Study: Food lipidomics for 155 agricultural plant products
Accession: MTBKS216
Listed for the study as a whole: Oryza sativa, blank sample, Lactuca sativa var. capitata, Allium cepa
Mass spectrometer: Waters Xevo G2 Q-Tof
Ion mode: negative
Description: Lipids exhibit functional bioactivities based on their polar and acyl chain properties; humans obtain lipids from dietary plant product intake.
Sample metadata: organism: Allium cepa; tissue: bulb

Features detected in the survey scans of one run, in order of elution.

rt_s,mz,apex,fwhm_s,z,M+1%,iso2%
859,106.0386,2.8e2,1,-,-,-
859,123.0554,2.2e2,5,-,-,-
859,278.7359,2.9e2,3,-,-,-
859,341.0455,2.3e2,2,-,-,-
859,182.9214,3.7e2,3,-,-,-
860,212.9443,2.2e2,3,-,-,-
860,162.8361,3.8e2,1,-,-,-
860,197.8031,3.4e2,3,-,-,-
860,142.8815,2.1e2,1,-,-,-
860,174.9530,4.2e2,2,-,-,-
860,280.7369,2.2e2,3,-,-,-
860,195.8103,3.1e2,5,-,-,-
860,278.7409,2.3e2,2,-,-,-
861,230.7671,2.7e2,6,-,-,-
861,187.8596,2.6e2,3,-,-,-
862,109.0385,5.6e2,3,-,-,-
862,136.8637,3.4e2,2,-,-,-
862,162.8403,2.0e2,2,-,-,-
862,194.0868,1.9e2,1,-,-,-
863,125.8791,5.0e2,1,-,-,-
863,299.0024,2.5e2,2,-,-,-
863,174.9577,3.8e2,3,-,-,-
864,232.7631,3.9e2,3,-,-,-
864,669.4519,2.9e2,1,-,-,-
864,168.9064,4.9e2,1,-,-,-
865,320.7118,4.1e2,2,-,-,-
865,206.9746,3.6e2,4,-,-,-
865,322.7138,5.2e2,2,-,-,-
865,160.8442,5.0e2,3,-,-,-
865,322.7190,3.2e2,2,-,-,-
866,187.8665,2.6e2,2,-,-,-
866,252.9944,2.4e2,2,-,-,-
866,142.8789,2.0e2,3,-,-,-
867,295.0407,2.1e2,3,-,-,-
867,187.8608,1.9e2,2,-,-,-
867,166.9083,3.3e2,2,-,-,-
867,137.0059,3.0e2,2,-,-,-
868,136.8629,2.4e2,1,-,-,-
868,253.0016,2.0e2,3,-,-,-
